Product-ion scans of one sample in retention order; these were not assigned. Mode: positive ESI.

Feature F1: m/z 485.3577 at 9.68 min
119.005 21
148.117 9
203.106 6
227.201 8
235.244 7
423.315 9
426.373 9
457.194 7
465.324 11
482.387 7
483.320 9
483.364 17
483.412 13
485.357 100

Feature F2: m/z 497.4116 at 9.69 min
87.045 10
98.985 4
203.133 2
261.168 4
267.169 5
369.257 3
391.301 2
465.377 5
477.412 2
486.195 2
494.565 38
495.321 2
495.581 14
497.410 100

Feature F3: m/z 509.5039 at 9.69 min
199.137 6
226.214 6
253.268 9
254.248 78
255.255 12
271.276 13
281.297 16
282.278 100
283.280 16
299.304 12
300.304 6
310.315 7
506.335 7
509.510 66

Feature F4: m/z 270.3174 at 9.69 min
75.002 45
85.102 100

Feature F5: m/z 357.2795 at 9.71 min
101.061 7
119.090 6
147.116 12
149.133 9
163.147 10
175.148 8
201.165 6
211.146 6
215.179 11
261.188 14
289.208 8
339.351 10
355.248 7
357.283 100

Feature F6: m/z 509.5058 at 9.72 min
177.114 11
226.217 27
254.247 65
255.252 20
256.262 10
271.280 20
281.295 33
282.281 67
283.258 12
283.285 52
299.312 23
310.313 12
506.306 10
509.509 100

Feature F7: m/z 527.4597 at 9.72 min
130.068 14
159.092 62
160.076 92
177.101 24
183.200 11
190.903 12
252.271 14
327.211 13
508.508 14
509.447 22
510.410 15
524.326 12
525.387 13
527.455 100

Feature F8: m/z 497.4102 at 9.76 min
87.046 10
98.985 7
120.039 3
291.980 3
309.822 3
316.202 3
329.250 3
457.345 4
465.386 4
466.402 3
467.394 3
494.567 30
495.571 24
497.411 100

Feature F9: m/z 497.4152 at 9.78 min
87.044 15
98.982 14
170.090 7
186.064 6
227.785 5
280.185 5
297.204 7
304.122 7
394.396 7
430.432 6
436.359 7
494.570 94
495.567 49
497.412 100

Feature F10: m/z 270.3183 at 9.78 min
85.100 13
99.116 6
225.998 3
231.141 4
270.316 100

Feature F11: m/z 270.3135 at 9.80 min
85.104 1
254.245 3
270.315 100

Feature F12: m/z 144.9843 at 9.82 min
80.938 3
118.065 3
121.966 100
131.961 14
144.982 34

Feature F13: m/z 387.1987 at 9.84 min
149.129 9
275.195 9
296.194 5
330.335 8
343.143 6
351.164 8
385.260 31
385.338 9
387.203 100

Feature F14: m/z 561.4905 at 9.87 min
81.070 11
121.102 8
137.137 7
163.149 10
195.137 10
263.246 7
279.231 34
280.236 9
282.283 12
457.276 13
469.317 11
544.493 7
546.525 9
559.383 100

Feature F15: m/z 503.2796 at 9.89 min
235.089 6
247.177 7
250.255 6
311.290 7
319.144 7
332.805 4
337.243 5
457.276 14
464.967 6
500.376 15
501.331 16
501.373 11
501.416 8
503.279 100

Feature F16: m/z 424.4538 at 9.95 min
87.047 3
145.085 3
158.147 3
195.127 5
200.197 3
201.202 6
220.129 3
228.229 4
229.177 3
257.270 2
312.327 3
379.303 4
422.425 5
424.450 100

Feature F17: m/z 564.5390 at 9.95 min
211.151 7
232.918 9
264.269 100
265.276 15
282.277 41
283.284 17
299.164 8
310.313 22
546.530 40
547.536 27
561.319 75
561.389 22
562.322 41
562.377 14

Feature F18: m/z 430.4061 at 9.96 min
108.091 3
123.115 5
135.117 6
154.120 3
165.056 4
215.890 3
218.133 3
241.200 3
343.258 3
397.382 4
398.376 3
427.318 5
428.297 5
430.403 100

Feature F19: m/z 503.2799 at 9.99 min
89.059 6
105.997 8
171.080 6
243.094 5
341.277 8
371.326 6
399.230 6
457.274 33
494.305 8
500.495 18
500.553 6
501.325 8
501.374 9
503.283 100

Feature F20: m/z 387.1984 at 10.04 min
133.082 5
135.036 4
341.193 12
362.996 5
368.300 4
385.214 4
385.248 15
385.292 9
385.443 3
387.197 100

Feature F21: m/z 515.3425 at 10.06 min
84.041 79
122.106 67
132.047 53
181.945 53
189.053 67
256.260 56
270.275 65
434.246 56
445.142 56
489.136 58
512.279 65
513.328 63
513.416 100
513.524 95

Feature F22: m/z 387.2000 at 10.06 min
115.098 7
126.968 7
215.020 7
221.026 5
240.099 7
283.153 8
292.147 6
339.357 8
340.341 8
385.137 6
385.254 55
385.288 26
385.394 5
387.200 100

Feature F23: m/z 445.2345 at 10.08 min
163.156 30
187.038 20
265.208 12
267.215 12
351.213 14
399.226 34
411.265 12
411.331 13
430.472 13
443.333 100

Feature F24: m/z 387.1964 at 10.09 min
115.077 4
168.146 6
173.019 4
175.083 4
223.138 4
283.270 4
341.122 6
341.190 10
385.259 38
387.199 100

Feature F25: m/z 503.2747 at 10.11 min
238.250 15
279.146 13
310.312 11
390.799 11
399.243 17
411.272 9
457.273 100
458.287 9
498.100 9
501.352 57
501.523 11

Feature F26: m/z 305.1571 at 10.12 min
180.102 10
211.111 5
264.983 7
303.142 7
305.158 100

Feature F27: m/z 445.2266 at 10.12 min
177.107 17
187.033 14
187.146 16
191.174 19
227.027 18
342.211 13
399.231 34
400.244 15
401.244 13
427.213 15
429.323 18
430.092 11
443.300 100

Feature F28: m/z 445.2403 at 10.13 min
93.069 3
220.181 3
241.190 4
341.183 3
360.931 6
397.252 7
399.224 7
399.253 7
414.240 5
426.293 4
427.366 5
431.081 3
443.319 18
445.240 100

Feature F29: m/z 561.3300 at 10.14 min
101.059 5
115.079 5
124.087 4
125.942 7
282.281 9
310.322 7
479.697 8
515.321 15
530.617 5
551.816 5
558.433 5
559.382 57
559.523 15
561.327 100

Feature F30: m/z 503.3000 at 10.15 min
114.095 40
168.077 29
217.127 31
219.085 45
280.308 43
284.294 31
383.173 28
399.221 36
440.261 26
457.285 60
458.276 91
500.446 28
501.343 100
501.421 48

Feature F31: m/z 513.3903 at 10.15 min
85.101 55
133.031 57
133.086 57
147.037 77
175.148 68
233.141 61
355.221 61
412.293 100
427.277 52
449.185 70
510.833 61
511.245 55
511.407 91
513.385 95

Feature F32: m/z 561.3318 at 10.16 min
124.088 7
125.097 6
159.119 7
175.135 6
249.735 7
282.281 11
353.237 4
443.288 11
474.279 5
515.313 16
541.092 6
546.537 11
559.380 100
559.509 17

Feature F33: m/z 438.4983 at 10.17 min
87.043 7
98.983 100
100.986 10
116.997 15
133.055 4
227.206 5
231.187 7
279.173 5
303.129 4
377.227 4
378.234 7
396.967 7
436.389 4
438.502 72

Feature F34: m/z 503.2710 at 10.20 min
84.043 38
214.166 42
304.892 28
308.263 31
311.143 37
333.013 39
357.261 28
399.240 28
413.285 39
457.279 100
489.381 30
500.363 72
500.438 37
501.328 77

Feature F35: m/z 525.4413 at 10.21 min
111.003 9
223.151 8
245.170 7
255.210 14
465.249 8
509.375 10
509.409 11
522.386 10
522.592 80
523.352 10
523.403 9
523.527 9
523.604 45
525.441 100

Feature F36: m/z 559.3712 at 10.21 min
110.104 40
117.052 25
124.082 33
163.127 28
222.180 32
361.292 26
413.293 26
456.502 27
457.269 46
515.312 100
516.990 30
556.387 96
557.317 29
557.395 30

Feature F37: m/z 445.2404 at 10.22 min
202.168 3
305.159 4
321.156 4
341.197 3
379.026 3
398.985 3
399.232 4
399.783 3
401.900 5
430.328 3
430.813 5
443.293 30
443.339 16
445.240 100

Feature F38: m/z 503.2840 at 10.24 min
85.098 8
95.084 7
165.099 6
273.253 6
399.226 8
457.238 7
457.274 12
485.354 7
500.362 12
501.343 16
501.385 9
501.428 7
501.487 14
503.280 100

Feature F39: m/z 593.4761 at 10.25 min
81.031 7
97.102 8
145.086 8
264.269 6
283.256 7
310.310 15
311.332 7
327.332 6
484.336 5
590.380 8
591.129 6
591.285 7
591.379 17
593.473 100

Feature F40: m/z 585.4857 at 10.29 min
111.064 6
157.125 7
171.116 10
189.163 6
303.226 9
425.375 5
427.133 8
563.559 11
564.526 5
582.376 28
582.767 7
583.372 10
583.880 7
585.481 100

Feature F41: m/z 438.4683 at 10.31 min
98.984 26
116.992 7
117.089 7
151.092 6
174.024 6
177.124 6
214.224 6
228.219 6
282.230 6
314.297 6
317.209 8
321.172 6
379.202 7
438.467 100

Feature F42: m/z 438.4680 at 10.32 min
87.045 16
98.984 94
99.083 17
116.996 10
125.055 8
133.081 5
135.000 7
145.090 9
200.201 21
204.159 11
378.227 7
412.189 6
434.878 6
438.469 100

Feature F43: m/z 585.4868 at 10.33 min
101.054 8
137.098 9
284.265 8
287.142 9
305.215 8
332.185 10
444.337 8
548.983 8
582.310 12
582.377 15
582.869 29
583.262 12
583.399 30
585.482 100

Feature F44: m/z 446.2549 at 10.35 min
123.117 22
183.061 29
199.169 34
204.085 30
278.122 24
330.082 21
332.701 34
353.679 52
362.194 25
372.233 28
383.224 24
399.240 78
400.242 36
443.308 100

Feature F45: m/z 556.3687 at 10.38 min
89.058 27
101.058 29
124.091 32
134.094 34
222.967 33
295.038 37
302.308 33
391.227 40
515.324 44
553.263 29
553.422 36
554.429 100
554.564 31
556.369 83

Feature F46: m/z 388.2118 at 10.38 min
90.060 86
114.094 70
199.136 68
235.075 73
283.148 49
297.243 89
317.912 49
341.153 76
341.195 78
343.231 57
386.263 62
386.308 100

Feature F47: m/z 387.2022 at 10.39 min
81.069 7
133.087 4
207.019 4
285.132 6
291.290 5
302.122 4
341.196 6
341.217 8
362.929 3
369.349 3
385.259 50
387.199 100

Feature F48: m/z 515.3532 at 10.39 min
91.053 5
98.983 4
121.065 6
144.103 5
214.138 5
246.086 4
274.273 4
367.729 5
469.311 9
470.323 4
512.493 4
513.381 4
513.465 5
515.354 100

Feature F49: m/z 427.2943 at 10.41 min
118.089 79
135.117 57
163.146 62
165.084 34
177.086 34
205.168 60
289.212 43
311.296 40
336.286 62
387.132 34
411.005 85
424.337 38
425.291 100
425.332 72

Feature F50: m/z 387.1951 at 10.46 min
113.005 3
117.073 4
197.161 4
251.105 4
259.091 4
310.160 3
339.342 4
341.191 6
342.199 3
343.193 3
385.184 3
385.253 19
385.296 7
387.199 100

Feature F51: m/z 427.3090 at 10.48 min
189.023 49
266.961 61
333.108 44
361.002 49
367.168 49
424.355 54
425.207 100

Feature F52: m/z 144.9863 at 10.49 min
121.930 2
121.966 100
122.959 2
123.958 2
131.960 32

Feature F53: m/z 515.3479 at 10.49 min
95.050 4
171.014 5
283.259 5
285.279 4
328.215 6
421.306 4
455.479 5
470.214 5
472.470 4
489.266 5
512.344 7
513.371 7
513.432 5
515.351 100

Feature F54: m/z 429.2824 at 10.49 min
95.091 13
167.071 5
175.075 6
191.110 8
328.190 4
383.172 6
395.234 4
427.193 12
427.304 100
429.281 52

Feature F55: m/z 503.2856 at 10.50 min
148.068 4
265.257 5
267.189 4
284.070 4
308.209 4
386.329 8
399.239 5
434.982 4
457.277 15
500.309 5
500.492 5
501.269 4
501.339 13
503.282 100

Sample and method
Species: Homo sapiens
Mass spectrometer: maXis
Study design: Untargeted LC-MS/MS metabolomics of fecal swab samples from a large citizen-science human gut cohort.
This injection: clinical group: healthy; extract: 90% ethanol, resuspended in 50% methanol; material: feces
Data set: AmericanGut3K dataset
